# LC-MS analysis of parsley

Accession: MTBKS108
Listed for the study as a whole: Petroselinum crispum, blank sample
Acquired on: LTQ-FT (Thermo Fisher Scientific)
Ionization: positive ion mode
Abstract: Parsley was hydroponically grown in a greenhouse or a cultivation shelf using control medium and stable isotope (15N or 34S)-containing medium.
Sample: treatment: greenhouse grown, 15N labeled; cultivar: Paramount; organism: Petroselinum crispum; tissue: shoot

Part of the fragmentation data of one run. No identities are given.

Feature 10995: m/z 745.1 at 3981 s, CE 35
{"data": {"674.0": 65, "703.9": 999, "721.3": 170, "722.0": 40, "723.1": 21}}

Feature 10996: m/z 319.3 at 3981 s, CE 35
{"data": {"266.4": 45, "283.5": 123, "284.3": 441, "301.3": 253, "302.2": 999}}

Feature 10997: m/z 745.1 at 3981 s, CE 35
{"data": {"235.1": 51, "301.5": 38, "319.6": 57, "326.9": 38, "363.4": 38, "427.2": 48, "434.1": 38, "445.0": 42, "479.4": 33, "496.5": 47, "527.3": 33, "529.4": 63, "537.1": 41, "578.4": 36, "583.7": 155, "602.1": 35, "654.9": 64, "687.3": 80, "691.5": 42, "697.1": 80, "700.1": 78, "701.3": 180, "704.7": 999, "705.3": 352, "710.4": 76, "713.9": 38, "728.1": 64, "737.0": 43}}

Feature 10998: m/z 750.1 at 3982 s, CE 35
{"data": {"224.2": 39, "271.0": 94, "319.4": 177, "356.1": 63, "387.4": 68, "395.0": 96, "457.5": 73, "493.1": 40, "520.5": 43, "529.2": 73, "531.5": 105, "534.3": 50, "554.1": 54, "562.3": 55, "568.4": 39, "569.6": 37, "587.1": 60, "615.4": 104, "673.9": 114, "685.3": 39, "688.2": 47, "704.0": 999, "705.5": 42, "717.1": 61, "717.8": 52, "722.1": 91, "731.3": 230, "732.0": 65}}

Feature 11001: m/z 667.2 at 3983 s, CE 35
{"data": {"279.3": 99, "287.1": 695, "320.5": 82, "323.1": 79, "339.3": 85, "362.4": 79, "376.0": 133, "401.4": 82, "419.1": 124, "455.4": 207, "461.3": 85, "474.4": 101, "483.1": 147, "492.2": 177, "505.2": 999, "507.5": 94, "517.3": 228, "524.5": 87, "535.3": 790, "537.0": 173, "562.1": 156, "569.2": 95, "607.3": 157, "622.4": 99, "623.1": 102, "634.2": 228, "648.5": 456, "649.3": 114}}

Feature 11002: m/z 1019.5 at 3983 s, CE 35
{"data": {"311.0": 268, "312.1": 137, "313.2": 92, "345.0": 43, "462.1": 96, "463.3": 45, "529.4": 103, "693.5": 79, "704.1": 61, "711.3": 53, "727.5": 56, "728.5": 59, "729.4": 116, "790.2": 79, "816.1": 61, "841.2": 271, "855.5": 99, "857.2": 93, "858.3": 196, "859.2": 999, "873.5": 41, "889.6": 81, "890.2": 117, "891.2": 241, "945.3": 99, "984.9": 101, "985.7": 59, "1003.3": 450}}

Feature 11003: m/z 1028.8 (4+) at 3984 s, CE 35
{"data": {"523.3": 181, "658.3": 92, "702.8": 114, "750.0": 61, "781.4": 139, "800.3": 133, "866.3": 240, "922.6": 128, "928.9": 121, "999.6": 171, "1008.5": 999, "1010.3": 259, "1168.4": 108, "1187.8": 591}}

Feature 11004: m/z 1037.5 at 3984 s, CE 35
{"data": {"725.0": 90, "745.4": 39, "791.4": 26, "815.4": 52, "839.7": 26, "845.2": 58, "855.8": 46, "857.4": 125, "875.4": 52, "889.4": 29, "903.4": 52, "1001.2": 263, "1019.2": 999}}

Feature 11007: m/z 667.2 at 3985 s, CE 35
{"data": {"199.0": 106, "271.2": 116, "272.9": 281, "287.1": 602, "323.3": 163, "347.4": 87, "372.5": 229, "377.4": 110, "407.4": 95, "437.3": 99, "451.5": 150, "453.4": 710, "455.2": 120, "467.2": 100, "491.5": 104, "504.3": 104, "505.1": 999, "519.2": 174, "535.3": 378, "581.2": 170, "586.2": 145, "589.3": 113, "606.7": 92, "607.4": 124, "609.6": 330, "635.1": 95, "648.4": 275, "649.4": 391}}

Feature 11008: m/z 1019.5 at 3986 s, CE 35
{"data": {"311.1": 246, "312.2": 124, "313.0": 212, "461.2": 74, "462.5": 47, "475.1": 90, "531.4": 56, "691.5": 49, "693.2": 61, "711.3": 162, "727.1": 63, "728.3": 98, "729.2": 253, "787.6": 53, "789.9": 50, "829.5": 57, "841.0": 371, "841.8": 51, "855.2": 48, "857.6": 81, "858.4": 323, "859.3": 999, "890.1": 196, "891.2": 211, "945.5": 83, "983.6": 56, "985.3": 60, "1003.4": 488}}

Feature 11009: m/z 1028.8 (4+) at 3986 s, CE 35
{"data": {"764.5": 251, "860.3": 320, "867.5": 263, "869.5": 208, "889.7": 999, "895.4": 190, "923.2": 458, "966.6": 483, "982.0": 449, "993.4": 205, "1011.0": 478, "1012.9": 944, "1091.7": 442, "1132.3": 363, "1139.2": 250, "1159.9": 408, "1168.5": 598, "1173.1": 421, "1197.4": 336, "1228.5": 614, "1237.4": 463, "1249.8": 805, "1260.9": 219, "1268.5": 338, "1384.6": 638, "1412.2": 738, "1615.5": 511, "1888.4": 222}}

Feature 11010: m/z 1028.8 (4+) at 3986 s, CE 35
{"data": {"538.1": 114, "625.0": 305, "635.9": 320, "752.6": 193, "888.5": 243, "898.8": 240, "905.2": 225, "952.8": 323, "963.9": 351, "982.4": 667, "983.7": 234, "1010.1": 400, "1012.3": 999, "1082.4": 274, "1091.0": 225, "1168.2": 376, "1227.2": 639, "1302.3": 368, "1383.8": 193}}

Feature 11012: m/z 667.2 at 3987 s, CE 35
{"data": {"287.1": 487, "319.3": 105, "322.9": 98, "325.5": 83, "377.3": 133, "421.3": 80, "441.3": 148, "453.4": 217, "479.3": 99, "505.1": 999, "509.4": 80, "517.1": 131, "521.9": 105, "535.1": 380, "537.6": 154, "557.4": 89, "579.4": 101, "591.6": 98, "592.6": 127, "601.8": 113, "605.6": 93, "607.3": 104, "621.0": 169, "623.6": 125, "631.2": 208, "635.1": 215, "649.0": 329, "656.3": 146}}

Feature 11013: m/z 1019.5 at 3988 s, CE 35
{"data": {"311.1": 285, "312.2": 234, "313.1": 222, "380.7": 59, "443.4": 50, "474.7": 88, "529.5": 148, "657.2": 47, "658.0": 70, "711.2": 59, "728.9": 165, "729.6": 53, "778.2": 94, "823.3": 122, "840.7": 78, "841.5": 238, "857.2": 54, "858.1": 111, "859.3": 999, "873.3": 65, "890.0": 144, "891.2": 184, "927.5": 83, "935.1": 59, "945.5": 61, "985.4": 168, "993.1": 60, "1003.2": 576}}

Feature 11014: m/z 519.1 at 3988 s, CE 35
{"data": {"271.1": 999, "433.1": 217, "475.2": 37, "501.1": 50}}

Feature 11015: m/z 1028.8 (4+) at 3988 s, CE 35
{"data": {"585.5": 259, "660.5": 227, "829.8": 260, "889.0": 560, "915.5": 334, "922.6": 237, "945.3": 472, "1011.7": 432, "1013.1": 453, "1013.7": 355, "1066.5": 283, "1070.2": 430, "1075.3": 803, "1092.4": 387, "1097.2": 307, "1141.4": 371, "1168.4": 999, "1169.2": 945, "1191.5": 227, "1209.4": 241, "1229.8": 238, "1262.4": 259, "1267.0": 303, "1283.2": 322, "1285.6": 228, "1383.3": 550, "1454.1": 509, "1612.7": 282}}

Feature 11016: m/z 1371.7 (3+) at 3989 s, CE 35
{"data": {"1197.3": 64, "1205.9": 82, "1211.9": 825, "1213.0": 73, "1232.8": 72, "1245.6": 182, "1246.3": 149, "1261.8": 136, "1262.5": 252, "1284.2": 80, "1311.5": 59, "1318.9": 64, "1319.5": 46, "1353.7": 68, "1420.2": 104, "1476.8": 57, "1477.8": 61, "1551.0": 66, "1609.1": 47, "1609.9": 48, "1629.4": 58, "1666.6": 160, "1667.5": 169, "1668.4": 43, "1768.8": 45, "1816.5": 260, "1817.5": 999, "1868.9": 63}}

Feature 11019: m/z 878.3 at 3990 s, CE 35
{"data": {"258.2": 569, "353.2": 148, "385.4": 383, "475.6": 202, "518.9": 999, "629.6": 247, "633.3": 457, "697.5": 457, "716.5": 264, "812.8": 353, "834.3": 185, "860.2": 917, "861.1": 657, "877.9": 239}}

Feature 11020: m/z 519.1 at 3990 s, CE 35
{"data": {"271.1": 999, "433.1": 250, "475.1": 52, "501.1": 51}}

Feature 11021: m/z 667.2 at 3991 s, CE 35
{"data": {"207.0": 287, "221.9": 204, "331.3": 364, "334.3": 318, "375.4": 328, "376.8": 283, "389.4": 264, "401.3": 376, "419.5": 184, "427.3": 206, "437.2": 595, "439.4": 203, "454.6": 188, "455.2": 284, "492.7": 597, "493.5": 173, "505.9": 999, "521.4": 244, "530.4": 203, "536.1": 547, "538.7": 174, "556.2": 440, "607.4": 184, "624.3": 203, "632.1": 226, "636.6": 237, "650.3": 490, "651.6": 518}}

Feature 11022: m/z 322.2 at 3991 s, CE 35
{"data": {"99.0": 99, "100.8": 45, "111.2": 126, "112.9": 74, "123.1": 118, "132.9": 67, "139.0": 147, "153.1": 42, "170.2": 45, "224.1": 42, "241.0": 106, "246.0": 65, "259.5": 96, "261.0": 54, "272.2": 46, "276.2": 296, "278.4": 94, "280.5": 49, "285.2": 129, "286.1": 198, "287.0": 68, "293.6": 84, "295.2": 67, "303.5": 972, "304.2": 999, "305.1": 148, "308.2": 47, "313.3": 80}}

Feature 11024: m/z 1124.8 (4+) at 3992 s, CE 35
{"data": {"489.1": 27, "526.2": 42, "599.5": 72, "633.8": 33, "648.0": 39, "655.6": 45, "657.1": 147, "677.9": 47, "704.4": 80, "713.2": 107, "714.0": 272, "890.9": 37, "925.6": 33, "1023.2": 27, "1024.3": 74, "1030.0": 26, "1057.2": 31, "1067.7": 27, "1191.4": 56, "1250.0": 42, "1427.6": 59, "1534.8": 999, "1535.7": 147, "1536.5": 137, "1538.1": 42, "1591.7": 33, "1604.0": 27, "1707.1": 40}}

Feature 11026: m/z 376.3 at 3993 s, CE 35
{"data": {"149.3": 230, "179.1": 152, "181.1": 164, "193.3": 128, "195.7": 164, "213.1": 176, "221.1": 218, "227.2": 256, "236.2": 302, "247.4": 183, "263.0": 121, "272.3": 146, "292.0": 207, "303.2": 151, "304.5": 188, "305.4": 155, "313.2": 774, "319.1": 149, "327.2": 336, "329.8": 297, "331.2": 153, "341.4": 146, "344.9": 315, "348.2": 134, "358.1": 999, "359.0": 500, "367.3": 164, "368.4": 237}}

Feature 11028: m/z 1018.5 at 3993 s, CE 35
{"data": {"307.5": 53, "309.3": 46, "310.1": 428, "327.3": 41, "437.1": 24, "461.3": 209, "469.2": 49, "530.3": 62, "690.5": 136, "692.0": 21, "708.4": 125, "726.0": 55, "727.1": 152, "770.2": 53, "780.5": 64, "802.3": 23, "812.4": 21, "820.7": 112, "838.3": 153, "856.3": 999, "870.5": 49, "888.3": 147, "889.3": 49, "924.8": 64, "934.7": 43, "942.5": 29, "982.6": 85, "1000.5": 230}}

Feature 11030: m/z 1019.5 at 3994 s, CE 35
{"data": {"310.3": 77, "311.2": 508, "361.2": 22, "379.0": 33, "455.3": 29, "461.4": 59, "472.9": 21, "529.6": 64, "623.4": 30, "665.5": 26, "691.4": 107, "709.2": 141, "727.2": 256, "771.5": 42, "781.4": 39, "803.5": 43, "821.4": 88, "827.4": 46, "839.3": 402, "853.6": 40, "857.3": 999, "871.4": 87, "889.3": 262, "925.5": 23, "943.2": 102, "983.4": 53, "1000.8": 53, "1001.4": 345}}

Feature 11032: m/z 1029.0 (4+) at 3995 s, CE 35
{"data": {"331.0": 146, "511.2": 194, "513.5": 254, "538.5": 170, "555.6": 139, "597.1": 110, "703.6": 158, "780.4": 255, "792.7": 134, "803.1": 469, "829.8": 697, "841.9": 506, "850.0": 307, "866.6": 686, "899.0": 409, "942.7": 497, "985.5": 195, "1006.5": 375, "1013.0": 899, "1141.3": 663, "1142.1": 505, "1185.0": 362, "1185.8": 205, "1199.2": 999, "1228.1": 446, "1252.7": 342, "1304.5": 150, "1786.9": 182}}

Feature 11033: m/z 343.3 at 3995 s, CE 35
{"data": {"307.1": 38, "314.3": 48, "315.4": 26, "325.2": 999}}

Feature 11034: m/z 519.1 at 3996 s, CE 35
{"data": {"271.1": 999, "433.1": 229, "475.3": 36, "501.2": 36}}

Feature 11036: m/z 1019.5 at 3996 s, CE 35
{"data": {"307.3": 46, "311.0": 656, "343.1": 44, "361.2": 39, "379.2": 26, "461.4": 84, "473.2": 76, "511.2": 54, "529.5": 97, "623.2": 44, "665.6": 35, "691.8": 47, "709.3": 123, "727.2": 160, "771.4": 30, "785.4": 22, "821.3": 85, "827.5": 28, "839.4": 328, "853.4": 46, "857.2": 999, "871.2": 42, "889.2": 183, "889.9": 25, "943.5": 70, "983.3": 99, "989.5": 20, "1001.2": 445}}

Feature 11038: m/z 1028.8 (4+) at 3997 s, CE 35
{"data": {"437.4": 360, "485.3": 433, "601.3": 445, "725.2": 277, "743.4": 677, "746.0": 494, "775.4": 445, "780.7": 371, "863.1": 432, "907.5": 273, "922.6": 521, "958.9": 685, "965.9": 350, "982.7": 396, "1007.9": 321, "1074.8": 262, "1090.2": 999, "1132.6": 862, "1141.9": 607, "1168.6": 462, "1201.1": 249, "1228.6": 346, "1229.9": 310, "1282.1": 420, "1348.7": 274, "1361.2": 789, "1383.8": 370, "1402.1": 373}}

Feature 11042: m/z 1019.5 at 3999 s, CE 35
{"data": {"307.1": 28, "310.1": 29, "311.1": 461, "361.3": 21, "419.5": 30, "439.2": 25, "461.4": 72, "473.1": 45, "512.5": 23, "529.4": 75, "659.0": 25, "665.5": 26, "691.4": 45, "709.5": 108, "726.7": 21, "727.3": 170, "771.3": 28, "821.2": 102, "839.3": 249, "856.2": 51, "857.2": 999, "871.3": 68, "889.1": 147, "899.3": 21, "943.3": 72, "982.9": 31, "983.5": 31, "1001.3": 290}}

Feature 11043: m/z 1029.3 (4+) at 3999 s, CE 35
{"data": {"369.1": 142, "467.2": 221, "579.6": 150, "599.2": 121, "740.9": 180, "746.3": 319, "779.5": 120, "787.0": 539, "848.4": 339, "917.0": 220, "949.4": 110, "967.9": 219, "982.7": 458, "1008.8": 879, "1009.6": 159, "1011.7": 200, "1051.2": 349, "1074.8": 191, "1076.8": 430, "1111.5": 249, "1168.3": 120, "1195.9": 241, "1197.4": 120, "1226.1": 999, "1232.5": 150, "1273.1": 220, "1279.3": 220, "1281.2": 233}}

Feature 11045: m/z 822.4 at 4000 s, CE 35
{"data": {"271.8": 46, "419.6": 100, "445.3": 138, "451.8": 62, "463.4": 655, "467.3": 44, "519.5": 87, "526.5": 92, "527.8": 156, "529.3": 128, "574.1": 77, "589.5": 123, "599.5": 135, "607.3": 999, "646.2": 95, "660.4": 115, "691.1": 92, "703.6": 49, "730.6": 120, "751.4": 278, "768.6": 56, "769.4": 173, "777.2": 169, "778.9": 62, "779.5": 49, "804.2": 135, "806.4": 57, "810.4": 65}}

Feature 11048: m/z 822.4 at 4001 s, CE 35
{"data": {"245.2": 23, "271.0": 37, "327.2": 32, "341.1": 35, "402.4": 38, "445.2": 44, "463.3": 312, "522.8": 26, "535.7": 29, "571.5": 27, "606.2": 23, "607.4": 999, "620.4": 30, "635.0": 21, "645.4": 32, "647.1": 22, "660.6": 25, "697.7": 21, "717.2": 32, "751.3": 164, "769.0": 35, "769.6": 60, "786.0": 22, "804.5": 32, "805.3": 21}}

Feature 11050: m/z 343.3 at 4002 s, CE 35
{"data": {"307.1": 41, "314.4": 58, "315.5": 23, "325.3": 999}}

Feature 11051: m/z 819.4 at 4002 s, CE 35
{"data": {"295.2": 54, "377.3": 40, "414.8": 46, "437.5": 28, "517.4": 58, "552.9": 40, "580.7": 28, "591.6": 30, "592.5": 32, "637.4": 59, "639.4": 75, "651.5": 38, "657.3": 84, "687.3": 34, "688.9": 90, "695.2": 55, "722.9": 56, "727.2": 53, "741.1": 26, "762.5": 20, "765.5": 41, "766.9": 61, "787.3": 94, "801.0": 999, "801.7": 73, "819.5": 54}}

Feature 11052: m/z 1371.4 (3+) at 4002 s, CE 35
{"data": {"579.5": 107, "1140.0": 60, "1168.8": 73, "1197.4": 95, "1205.5": 89, "1211.8": 999, "1233.4": 84, "1245.8": 390, "1246.8": 74, "1261.7": 268, "1262.6": 431, "1278.0": 173, "1317.7": 70, "1318.8": 90, "1319.5": 68, "1419.5": 94, "1420.3": 91, "1476.8": 67, "1477.5": 71, "1551.0": 77, "1553.4": 55, "1571.5": 55, "1666.9": 202, "1667.9": 139, "1816.7": 473, "1817.3": 617, "1818.0": 380, "1868.3": 139}}

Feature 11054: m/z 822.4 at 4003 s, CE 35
{"data": {"311.4": 44, "360.5": 62, "371.4": 36, "389.3": 21, "400.7": 31, "445.6": 102, "446.5": 71, "463.4": 517, "465.2": 40, "548.2": 35, "549.3": 38, "583.5": 25, "605.2": 24, "607.4": 999, "626.9": 20, "646.3": 98, "675.1": 47, "690.7": 25, "720.3": 75, "751.6": 118, "755.7": 29, "760.3": 35, "769.2": 78, "776.0": 86, "779.1": 49, "788.0": 75, "790.2": 37, "804.6": 26}}

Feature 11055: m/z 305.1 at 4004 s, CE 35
{"data": {"203.0": 999, "286.9": 30}}

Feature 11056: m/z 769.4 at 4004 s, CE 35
{"data": {"249.3": 130, "301.1": 152, "356.8": 100, "389.2": 186, "392.7": 101, "413.3": 347, "443.4": 144, "457.4": 119, "463.7": 196, "499.2": 280, "501.2": 162, "553.7": 91, "554.9": 91, "555.5": 143, "579.9": 243, "589.2": 116, "599.0": 195, "603.1": 105, "607.5": 529, "635.3": 95, "637.1": 100, "641.3": 100, "649.4": 153, "673.6": 177, "709.6": 115, "723.2": 173, "737.2": 259, "751.3": 999}}

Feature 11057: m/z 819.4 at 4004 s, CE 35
{"data": {"303.4": 76, "451.5": 45, "512.7": 32, "517.0": 59, "553.1": 40, "607.2": 31, "643.6": 32, "655.1": 65, "672.5": 27, "686.9": 49, "707.3": 23, "721.5": 21, "762.3": 53, "767.7": 29, "775.5": 40, "801.2": 999}}

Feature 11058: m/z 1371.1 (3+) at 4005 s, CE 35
{"data": {"1197.8": 49, "1206.1": 52, "1211.5": 85, "1212.2": 840, "1213.4": 61, "1233.7": 96, "1246.1": 180, "1246.7": 105, "1262.0": 224, "1262.8": 332, "1306.3": 47, "1312.0": 80, "1318.0": 100, "1318.9": 60, "1319.9": 65, "1351.1": 54, "1420.6": 103, "1421.4": 59, "1476.5": 45, "1477.5": 118, "1551.2": 76, "1552.1": 64, "1666.9": 59, "1667.6": 212, "1768.6": 50, "1817.6": 999, "1818.5": 374, "1868.5": 132}}

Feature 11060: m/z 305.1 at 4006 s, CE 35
{"data": {"203.0": 999, "287.1": 23}}

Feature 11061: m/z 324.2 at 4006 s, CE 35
{"data": {"212.1": 32, "268.1": 999}}

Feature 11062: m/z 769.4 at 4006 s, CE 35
{"data": {"269.3": 144, "299.1": 133, "317.0": 152, "339.2": 256, "381.1": 145, "387.5": 133, "389.3": 155, "399.1": 161, "445.8": 173, "454.7": 145, "457.6": 134, "463.5": 260, "487.4": 155, "555.4": 139, "571.6": 133, "589.6": 277, "593.2": 161, "605.5": 218, "607.4": 880, "611.4": 255, "629.2": 443, "631.0": 183, "709.6": 127, "725.4": 324, "733.3": 182, "737.4": 194, "738.7": 169, "751.2": 999}}

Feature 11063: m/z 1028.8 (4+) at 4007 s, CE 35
{"data": {"550.2": 185, "666.1": 399, "715.5": 290, "792.4": 385, "866.1": 794, "867.0": 313, "913.5": 128, "944.5": 513, "968.4": 356, "985.0": 328, "1010.4": 313, "1011.0": 256, "1132.8": 999, "1142.4": 256, "1197.1": 327, "1234.7": 367, "1239.4": 128, "1417.8": 199, "1670.8": 329}}

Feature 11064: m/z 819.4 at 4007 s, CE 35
{"data": {"393.5": 141, "425.3": 24, "457.5": 40, "464.1": 30, "475.4": 35, "499.5": 190, "517.3": 102, "541.3": 22, "559.5": 81, "605.0": 62, "621.7": 24, "639.2": 39, "655.5": 34, "685.2": 25, "687.4": 44, "690.8": 29, "694.8": 31, "703.8": 46, "745.3": 28, "787.2": 156, "789.1": 83, "801.3": 999, "804.6": 36}}

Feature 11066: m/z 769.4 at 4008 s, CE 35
{"data": {"241.2": 136, "289.3": 200, "309.2": 131, "323.2": 236, "339.0": 308, "375.0": 122, "413.1": 687, "435.0": 136, "445.4": 121, "463.2": 227, "487.0": 100, "487.6": 233, "499.4": 147, "511.4": 272, "529.3": 158, "537.6": 147, "553.3": 163, "589.5": 183, "607.5": 461, "635.1": 172, "637.6": 252, "643.3": 168, "695.6": 126, "709.5": 189, "725.3": 277, "733.1": 115, "737.5": 133, "751.2": 999}}

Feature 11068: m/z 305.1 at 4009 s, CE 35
{"data": {"203.0": 999}}

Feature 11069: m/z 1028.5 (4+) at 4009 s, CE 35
{"data": {"450.8": 195, "479.4": 274, "705.1": 347, "766.4": 317, "774.6": 286, "867.3": 226, "914.4": 123, "918.4": 273, "923.6": 725, "943.5": 664, "968.1": 195, "970.9": 302, "981.5": 498, "1011.2": 348, "1012.6": 256, "1088.2": 317, "1094.4": 286, "1106.4": 226, "1142.5": 999, "1168.3": 165, "1282.6": 377, "1345.5": 120, "1773.4": 408}}

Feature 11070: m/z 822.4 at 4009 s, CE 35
{"data": {"257.1": 55, "343.1": 112, "428.4": 80, "441.0": 42, "446.5": 106, "463.4": 68, "464.3": 282, "527.4": 122, "587.0": 65, "607.3": 192, "608.4": 999, "611.2": 80, "643.4": 49, "647.6": 113, "661.6": 60, "696.3": 56, "702.9": 48, "705.2": 38, "726.0": 68, "745.7": 74, "759.8": 124, "770.2": 109, "775.0": 68, "776.7": 113, "785.4": 60, "786.2": 111, "795.0": 55, "805.1": 85}}
